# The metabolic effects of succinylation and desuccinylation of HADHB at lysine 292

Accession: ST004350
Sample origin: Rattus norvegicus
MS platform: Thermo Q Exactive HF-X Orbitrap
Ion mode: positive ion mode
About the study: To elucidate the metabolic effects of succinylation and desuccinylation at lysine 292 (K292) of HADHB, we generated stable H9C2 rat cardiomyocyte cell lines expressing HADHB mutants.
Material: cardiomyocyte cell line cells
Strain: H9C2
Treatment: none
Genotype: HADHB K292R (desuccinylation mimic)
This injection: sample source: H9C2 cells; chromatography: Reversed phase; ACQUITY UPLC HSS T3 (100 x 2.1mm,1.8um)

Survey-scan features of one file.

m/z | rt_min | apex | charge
301.1644 | 6.55 | 2.7e6 | -
370.2235 | 6.55 | 2.4e6 | -
847.6470 | 6.55 | 2.1e6 | -
256.2994 | 6.55 | 2.1e6 | -
227.0912 | 6.55 | 1.6e6 | -
109.0651 | 6.55 | 1.5e6 | -
120.9664 | 6.55 | 1.4e6 | -
193.1589 | 6.55 | 1.2e6 | -
278.2475 | 6.56 | 2.4e6 | -
115.0755 | 6.56 | 1.6e6 | -
249.1840 | 6.56 | 1.6e6 | -
132.5312 | 6.56 | 1.1e6 | -
385.2733 | 6.57 | 6.4e6 | 1
392.2883 | 6.57 | 2.8e6 | -
663.4527 | 6.57 | 2.1e6 | -
736.5305 | 6.57 | 1.9e6 | -
161.1326 | 6.57 | 1.9e6 | -
239.1057 | 6.57 | 1.8e6 | -
429.1908 | 6.57 | 1.8e6 | -
170.0966 | 6.57 | 1.4e6 | -
343.2915 | 6.58 | 7.7e6 | -
374.3633 | 6.58 | 7.5e6 | 1
745.5605 | 6.58 | 6.9e6 | -
846.6552 | 6.58 | 3.4e6 | -
344.2976 | 6.58 | 3.3e6 | -
716.5197 | 6.58 | 3.1e6 | -
247.2353 | 6.58 | 2.6e6 | -
700.5567 | 6.58 | 2.6e6 | -
90.3240 | 6.58 | 2.2e6 | -
219.2044 | 6.58 | 2.0e6 | -
270.2794 | 6.58 | 1.8e6 | -
78.5027 | 6.58 | 1.8e6 | -
221.1539 | 6.58 | 1.7e6 | -
650.4389 | 6.58 | 1.2e6 | -
774.5471 | 6.60 | 8.4e6 | 1
766.5358 | 6.60 | 5.7e6 | -
755.5384 | 6.60 | 4.9e6 | -
834.5940 | 6.60 | 4.3e6 | 1
195.1380 | 6.60 | 3.9e6 | -
231.1380 | 6.60 | 3.7e6 | -
785.5882 | 6.60 | 3.5e6 | -
269.1755 | 6.60 | 3.3e6 | -
792.5600 | 6.60 | 3.2e6 | 1
271.3190 | 6.60 | 2.9e6 | -
612.5069 | 6.60 | 2.8e6 | -
342.2860 | 6.60 | 2.3e6 | -
779.5368 | 6.60 | 2.2e6 | -
199.1695 | 6.60 | 2.0e6 | -
440.2768 | 6.60 | 2.0e6 | -
486.3635 | 6.60 | 1.9e6 | -
709.5500 | 6.60 | 1.4e6 | -
82.5830 | 6.60 | 1.1e6 | -
78.3978 | 6.60 | 1.0e6 | -
802.6229 | 6.61 | 6.3e6 | -
794.5648 | 6.61 | 4.9e6 | -
234.1854 | 6.61 | 4.3e6 | -
572.3364 | 6.61 | 3.6e6 | -
194.1540 | 6.61 | 3.3e6 | -
78.1761 | 6.61 | 3.2e6 | -
201.1638 | 6.61 | 3.0e6 | -
219.1014 | 6.61 | 2.6e6 | -
510.3911 | 6.61 | 2.3e6 | -
830.5700 | 6.61 | 2.1e6 | -
177.1275 | 6.61 | 1.8e6 | -
81.1694 | 6.61 | 1.5e6 | -
122.0604 | 6.61 | 1.4e6 | -
276.2060 | 6.61 | 1.3e6 | -
87.0620 | 6.61 | 1.3e6 | -
112.8960 | 6.61 | 1.3e6 | -
176.1405 | 6.61 | 1.2e6 | -
209.1533 | 6.62 | 1.0e7 | 1
832.5795 | 6.62 | 9.7e6 | 1
78.1734 | 6.62 | 6.7e6 | -
252.1589 | 6.62 | 5.9e6 | -
728.5163 | 6.62 | 5.8e6 | 1
770.5734 | 6.62 | 5.8e6 | 1
804.5503 | 6.62 | 5.7e6 | 1
834.6708 | 6.62 | 5.6e6 | -
147.0804 | 6.62 | 5.1e6 | -
181.1221 | 6.62 | 3.3e6 | -
78.2849 | 6.62 | 2.9e6 | -
791.5788 | 6.62 | 2.8e6 | -
742.5323 | 6.62 | 2.8e6 | -
717.5916 | 6.62 | 2.6e6 | -
337.2737 | 6.62 | 2.6e6 | -
175.8889 | 6.62 | 2.6e6 | -
741.5233 | 6.62 | 2.2e6 | -
763.5486 | 6.62 | 2.0e6 | -
348.2903 | 6.62 | 1.8e6 | -
480.3454 | 6.62 | 1.8e6 | -
726.5479 | 6.62 | 1.7e6 | -
125.5705 | 6.62 | 1.5e6 | -
86.9535 | 6.62 | 1.4e6 | -
89.8415 | 6.62 | 1.4e6 | -
79.8362 | 6.62 | 1.1e6 | -
89.6172 | 6.62 | 9.9e5 | -
692.5246 | 6.63 | 1.0e7 | 1
760.5799 | 6.63 | 8.7e6 | 1
327.2971 | 6.63 | 6.2e6 | -
790.5649 | 6.63 | 6.0e6 | 1
238.0352 | 6.63 | 5.3e6 | -
768.5548 | 6.63 | 4.5e6 | 1
460.3586 | 6.63 | 4.1e6 | -
437.3450 | 6.63 | 3.7e6 | -
767.5734 | 6.63 | 3.7e6 | -
328.3029 | 6.63 | 3.0e6 | -
295.2273 | 6.63 | 2.9e6 | -
97.2975 | 6.63 | 2.9e6 | -
939.6367 | 6.63 | 2.7e6 | -
86.9504 | 6.63 | 2.5e6 | -
776.5663 | 6.63 | 2.4e6 | -
525.3040 | 6.63 | 2.3e6 | -
81.5047 | 6.63 | 1.8e6 | -
84.2839 | 6.63 | 1.7e6 | -
78.5050 | 6.63 | 1.5e6 | -
81.1718 | 6.63 | 1.0e6 | -
461.3654 | 6.65 | 6.9e6 | -
253.1621 | 6.65 | 6.0e6 | -
326.2918 | 6.65 | 4.9e6 | -
874.6926 | 6.65 | 4.8e6 | -
778.5303 | 6.65 | 4.6e6 | -
228.2688 | 6.65 | 3.3e6 | -
735.5659 | 6.65 | 3.3e6 | -
436.2815 | 6.65 | 3.2e6 | -
715.5735 | 6.65 | 3.0e6 | -
795.5746 | 6.65 | 2.9e6 | -
105.0826 | 6.65 | 2.7e6 | -
346.3324 | 6.65 | 2.6e6 | -
484.2823 | 6.65 | 2.2e6 | -
416.3537 | 6.65 | 1.9e6 | -
78.2789 | 6.65 | 1.5e6 | -
297.0825 | 6.66 | 8.9e6 | -
387.2906 | 6.66 | 6.8e6 | -
656.5271 | 6.66 | 3.5e6 | -
127.1117 | 6.66 | 2.3e6 | -
79.9902 | 6.66 | 1.9e6 | -
286.3110 | 6.67 | 5.1e6 | -
356.3525 | 6.67 | 5.1e6 | -
133.1013 | 6.67 | 3.1e6 | -
81.3961 | 6.68 | 2.3e6 | -
101.0929 | 6.70 | 7.7e6 | -
405.4851 | 6.70 | 5.6e6 | -
101.3395 | 6.70 | 2.2e6 | -
466.2940 | 6.71 | 3.6e6 | -
104.1119 | 6.71 | 3.1e6 | -
542.3892 | 6.72 | 5.6e6 | -
280.2635 | 6.72 | 3.6e6 | -
199.1689 | 6.73 | 8.6e6 | -
646.4775 | 6.73 | 7.2e6 | 1
339.3375 | 6.73 | 5.4e6 | -
343.2866 | 6.73 | 2.4e6 | -
403.4783 | 6.75 | 5.3e6 | -
519.3517 | 6.75 | 4.2e6 | -
415.2662 | 6.75 | 3.0e6 | -
394.3150 | 6.75 | 2.9e6 | -
431.2963 | 6.76 | 7.0e6 | -
255.2323 | 6.76 | 5.1e6 | -
459.2911 | 6.76 | 4.7e6 | -
927.8750 | 6.76 | 4.0e6 | -
365.2884 | 6.76 | 4.0e6 | -
491.2996 | 6.76 | 3.8e6 | -
409.3179 | 6.76 | 3.7e6 | -
338.2900 | 6.76 | 3.2e6 | -
690.5046 | 6.76 | 2.9e6 | -
475.3226 | 6.77 | 5.4e6 | -
928.8781 | 6.77 | 5.4e6 | 1
217.1225 | 6.77 | 3.7e6 | -
294.1695 | 6.78 | 8.4e6 | -
313.2748 | 6.78 | 4.8e6 | -
778.5448 | 6.78 | 3.5e6 | -
535.3262 | 6.78 | 2.7e6 | -
147.0804 | 6.78 | 2.5e6 | -
131.6289 | 6.78 | 2.3e6 | -
504.3068 | 6.80 | 1.0e7 | -
163.0751 | 6.80 | 7.6e6 | -
898.6956 | 6.80 | 7.1e6 | 1
522.5042 | 6.80 | 4.2e6 | -
548.5087 | 6.80 | 4.2e6 | -
205.1227 | 6.80 | 4.0e6 | -
510.3911 | 6.80 | 2.6e6 | -
109.5218 | 6.80 | 2.4e6 | -
518.3245 | 6.81 | 8.7e6 | -
751.5456 | 6.81 | 5.9e6 | -
124.0816 | 6.81 | 4.1e6 | -
677.5515 | 6.81 | 2.7e6 | -
296.2595 | 6.81 | 2.5e6 | -
91.0547 | 6.81 | 2.2e6 | -
339.2906 | 6.83 | 7.5e6 | -
267.1718 | 6.83 | 6.3e6 | -
140.0110 | 6.83 | 3.9e6 | -
779.5369 | 6.83 | 2.8e6 | -
478.3276 | 6.83 | 2.5e6 | -
450.2977 | 6.83 | 2.3e6 | -
271.2259 | 6.85 | 1.0e7 | 1
723.5194 | 6.85 | 6.3e6 | -
332.3316 | 6.85 | 4.3e6 | -
716.5198 | 6.85 | 3.2e6 | -
771.5727 | 6.85 | 3.1e6 | -
742.5324 | 6.85 | 2.7e6 | -
252.0517 | 6.85 | 2.5e6 | -
559.4326 | 6.85 | 2.5e6 | -
297.2420 | 6.85 | 2.4e6 | -
741.5234 | 6.85 | 2.2e6 | -
175.8895 | 6.85 | 1.7e6 | -
360.2983 | 6.85 | 1.7e6 | -
494.3591 | 6.85 | 1.6e6 | -
78.2874 | 6.85 | 1.6e6 | -
752.5370 | 6.85 | 1.6e6 | -
81.5073 | 6.85 | 1.6e6 | -
158.1538 | 6.85 | 1.1e6 | -
144.9823 | 6.85 | 1.1e6 | -
219.1379 | 6.86 | 8.0e6 | -
745.5616 | 6.86 | 6.1e6 | -
791.5669 | 6.86 | 3.1e6 | -
300.2894 | 6.86 | 2.6e6 | -
703.6322 | 6.86 | 2.4e6 | -
403.2457 | 6.86 | 1.7e6 | -
77.9500 | 6.86 | 9.3e5 | -
242.2840 | 6.87 | 8.6e6 | -
113.0603 | 6.87 | 4.3e6 | -
717.5945 | 6.87 | 4.1e6 | -
302.2158 | 6.87 | 3.9e6 | -
778.5325 | 6.87 | 3.7e6 | -
329.1963 | 6.87 | 3.3e6 | -
141.0914 | 6.87 | 2.9e6 | -
351.1776 | 6.87 | 2.6e6 | -
830.5701 | 6.87 | 2.3e6 | -
81.3961 | 6.87 | 2.2e6 | -
87.0446 | 6.87 | 2.1e6 | -
112.0183 | 6.87 | 2.1e6 | -
86.9504 | 6.87 | 2.0e6 | -
408.3876 | 6.87 | 1.9e6 | -
253.2158 | 6.87 | 1.6e6 | -
160.1333 | 6.87 | 1.6e6 | -
78.2788 | 6.87 | 1.4e6 | -
708.5470 | 6.88 | 6.5e6 | -
433.1776 | 6.88 | 6.2e6 | -
755.5386 | 6.88 | 5.5e6 | -
81.3931 | 6.88 | 4.1e6 | -
201.1638 | 6.88 | 2.7e6 | -
663.4527 | 6.88 | 2.4e6 | -
531.3266 | 6.88 | 2.2e6 | -
249.1852 | 6.88 | 1.8e6 | -
820.5881 | 6.88 | 1.7e6 | -
725.5324 | 6.90 | 7.2e6 | -
295.2276 | 6.90 | 4.0e6 | -
397.2019 | 6.90 | 2.5e6 | -
776.5664 | 6.90 | 2.4e6 | -
122.0968 | 6.90 | 2.2e6 | -
282.2793 | 6.90 | 1.9e6 | -
393.2872 | 6.90 | 1.8e6 | -
78.5027 | 6.90 | 1.7e6 | -
87.0620 | 6.90 | 1.3e6 | -
612.5067 | 6.91 | 7.6e6 | 1
834.5938 | 6.91 | 5.8e6 | -
161.0958 | 6.91 | 5.7e6 | -
407.3863 | 6.91 | 5.0e6 | -
203.1068 | 6.91 | 3.7e6 | -
729.5213 | 6.91 | 2.4e6 | -
204.1387 | 6.91 | 2.2e6 | -
128.1434 | 6.91 | 2.1e6 | -
81.1695 | 6.91 | 1.5e6 | -
120.1020 | 6.91 | 1.3e6 | -
209.1538 | 6.91 | 1.3e6 | -
183.1422 | 6.91 | 1.1e6 | -
78.2811 | 6.91 | 1.1e6 | -
766.5707 | 6.92 | 9.3e6 | -
792.5712 | 6.92 | 8.8e6 | -
544.3405 | 6.92 | 7.6e6 | -
410.3106 | 6.92 | 7.4e6 | 1
542.3885 | 6.92 | 6.9e6 | -
530.3225 | 6.92 | 6.6e6 | -
794.5644 | 6.92 | 4.4e6 | 1
785.5881 | 6.92 | 4.2e6 | -
342.3370 | 6.92 | 2.7e6 | -
791.5789 | 6.92 | 2.7e6 | -
277.1794 | 6.92 | 2.5e6 | -
130.5854 | 6.92 | 2.4e6 | -
462.2978 | 6.92 | 2.2e6 | -
81.5048 | 6.92 | 2.0e6 | -
415.2670 | 6.92 | 1.7e6 | -
243.2874 | 6.92 | 1.7e6 | -
86.9535 | 6.92 | 1.4e6 | -
84.2865 | 6.92 | 1.4e6 | -
312.3266 | 6.93 | 7.4e6 | -
586.4150 | 6.93 | 2.9e6 | -
239.1056 | 6.93 | 2.9e6 | -
258.2425 | 6.93 | 2.5e6 | -
326.3416 | 6.93 | 2.3e6 | -
637.3903 | 6.95 | 8.7e6 | -
163.0751 | 6.95 | 5.3e6 | -
132.0993 | 6.96 | 8.5e6 | -
132.1052 | 6.96 | 5.0e6 | -
313.2349 | 6.96 | 3.5e6 | -
143.1059 | 6.96 | 3.4e6 | -
327.2017 | 6.97 | 6.4e6 | -
132.3506 | 6.97 | 2.9e6 | -
357.2605 | 6.98 | 8.1e6 | -
463.2886 | 6.98 | 5.8e6 | -
105.8306 | 6.98 | 3.7e6 | -
94.8274 | 6.98 | 3.3e6 | -
529.4646 | 6.98 | 3.3e6 | -
105.8340 | 6.98 | 3.1e6 | -
99.0808 | 6.99 | 7.8e6 | -
99.0845 | 6.99 | 5.2e6 | -
110.3377 | 6.99 | 4.9e6 | -
110.3421 | 6.99 | 4.3e6 | -
121.3489 | 6.99 | 3.9e6 | -
133.0860 | 6.99 | 3.8e6 | -
121.3442 | 6.99 | 3.6e6 | -
401.2559 | 6.99 | 3.2e6 | -
177.1119 | 6.99 | 3.2e6 | -
99.3317 | 6.99 | 2.5e6 | -
326.3775 | 7.02 | 5.4e6 | -
774.5493 | 7.02 | 3.1e6 | -
510.3537 | 7.04 | 6.6e6 | -
470.3669 | 7.04 | 5.2e6 | -
717.5917 | 7.04 | 3.3e6 | -
514.3941 | 7.04 | 3.1e6 | -
791.5789 | 7.04 | 2.7e6 | -
100.8381 | 7.04 | 2.2e6 | -
280.2486 | 7.06 | 8.1e6 | -
690.5639 | 7.06 | 5.6e6 | -
184.0731 | 7.06 | 4.8e6 | -
190.0498 | 7.06 | 3.0e6 | -
454.3392 | 7.06 | 2.9e6 | -
708.5467 | 7.07 | 4.7e6 | -
785.5883 | 7.07 | 3.5e6 | -
108.0812 | 7.07 | 3.2e6 | -
321.3158 | 7.07 | 1.4e6 | -
781.5613 | 7.08 | 7.9e6 | -
766.5745 | 7.08 | 7.6e6 | -
284.2955 | 7.08 | 4.9e6 | -
810.5864 | 7.08 | 3.9e6 | -
792.5848 | 7.08 | 3.9e6 | -
790.5777 | 7.08 | 3.6e6 | -
120.1023 | 7.08 | 2.9e6 | -
558.4326 | 7.08 | 2.9e6 | -
729.5848 | 7.08 | 2.7e6 | -
373.2972 | 7.08 | 2.2e6 | -
846.6545 | 7.08 | 2.0e6 | -
663.4527 | 7.08 | 1.7e6 | -
136.0619 | 7.08 | 1.2e6 | -
834.5931 | 7.09 | 3.6e6 | -
675.6716 | 7.09 | 2.8e6 | -
81.3930 | 7.09 | 2.7e6 | -
400.3432 | 7.09 | 2.0e6 | -
200.9963 | 7.09 | 1.1e6 | -
784.5845 | 7.11 | 9.0e6 | -
757.5599 | 7.11 | 5.4e6 | -
754.5337 | 7.11 | 5.4e6 | 1
894.6326 | 7.11 | 4.4e6 | -
702.5618 | 7.11 | 3.4e6 | -
129.1387 | 7.11 | 2.5e6 | -
508.3733 | 7.11 | 2.1e6 | -
707.6062 | 7.11 | 1.9e6 | -
81.3961 | 7.11 | 1.6e6 | -
84.2841 | 7.11 | 1.5e6 | -
850.6098 | 7.12 | 8.1e6 | -
725.5401 | 7.12 | 3.6e6 | -
199.0014 | 7.12 | 2.9e6 | -
570.4229 | 7.12 | 2.7e6 | -
691.4795 | 7.12 | 2.5e6 | -
804.5509 | 7.13 | 3.0e6 | -
728.5177 | 7.13 | 2.5e6 | -
102.0916 | 7.13 | 2.4e6 | -
833.5847 | 7.13 | 2.3e6 | -
783.4888 | 7.13 | 2.0e6 | -
690.5543 | 7.14 | 3.2e6 | -
411.3520 | 7.14 | 2.6e6 | -
802.6191 | 7.14 | 2.4e6 | -
79.8352 | 7.14 | 2.2e6 | -
393.3207 | 7.14 | 2.0e6 | -
417.3768 | 7.14 | 1.7e6 | -
793.5910 | 7.14 | 1.7e6 | -
693.5239 | 7.14 | 1.3e6 | -
695.4307 | 7.16 | 6.4e6 | -
844.6754 | 7.16 | 5.6e6 | 1
680.4651 | 7.16 | 5.1e6 | -
739.4578 | 7.16 | 4.5e6 | -
324.2170 | 7.16 | 3.8e6 | -
359.3720 | 7.16 | 2.5e6 | -
75.0551 | 7.16 | 1.7e6 | -
168.6222 | 7.16 | 1.3e6 | -
651.4113 | 7.17 | 9.9e6 | 1
766.5245 | 7.17 | 3.5e6 | -
288.1741 | 7.17 | 1.9e6 | -
157.6152 | 7.17 | 1.8e6 | -
658.5091 | 7.17 | 1.6e6 | -
157.6229 | 7.17 | 1.4e6 | -
168.6290 | 7.17 | 1.2e6 | -
376.3200 | 7.17 | 1.1e6 | -
563.3524 | 7.18 | 7.6e6 | -
305.2677 | 7.18 | 6.8e6 | -
327.2501 | 7.18 | 3.4e6 | -
614.4808 | 7.18 | 2.7e6 | -
482.3239 | 7.18 | 2.5e6 | -
146.6089 | 7.18 | 2.3e6 | -
570.4595 | 7.18 | 2.2e6 | -
135.6089 | 7.18 | 1.4e6 | -
